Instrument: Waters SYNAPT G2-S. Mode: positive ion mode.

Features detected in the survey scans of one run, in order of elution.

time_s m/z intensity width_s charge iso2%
19 287.916 3.1e2 13 - -
19 395.032 1.1e2 17 - -
47 332.095 1.1e3 16 - -
47 227.102 1.0e3 32 - -
56 136.015 1.0e3 23 - -
56 198.037 9.9e2 22 - -
56 173.961 6.3e2 23 - -
56 145.966 3.5e2 23 - -
56 189.125 2.7e2 32 - -
60 261.988 1.0e3 20 - -
60 230.139 9.9e2 16 - -
60 222.075 9.7e2 16 - -
60 353.084 8.9e2 16 - -
60 361.008 6.8e2 16 - -
60 223.206 4.2e2 44 - -
64 168.029 1.1e3 20 - -
64 124.991 1.1e3 16 - -
64 122.028 8.8e2 33 - -
64 184.097 8.7e2 25 - -
69 213.036 1.1e3 20 - -
69 198.074 1.0e3 16 - -
69 243.161 4.4e2 20 - -
69 148.061 3.4e2 25 - -
72 222.037 7.4e2 16 - -
72 274.165 7.4e2 16 - -
72 237.221 6.3e2 48 - -
72 167.081 5.1e2 20 - -
72 436.184 5.0e2 20 - -
72 245.076 4.6e2 33 - -
72 110.009 3.7e2 28 - -
72 193.930 3.5e2 28 - -
72 261.054 3.2e2 23 - -
72 232.984 2.7e2 20 - -
76 151.062 8.2e2 15 - -
76 125.987 5.4e2 40 - -
76 221.117 5.3e2 48 - -
76 231.134 5.0e2 16 - -
76 287.101 4.2e2 16 - -
76 368.062 3.9e2 16 - -
76 310.129 3.2e2 20 - -
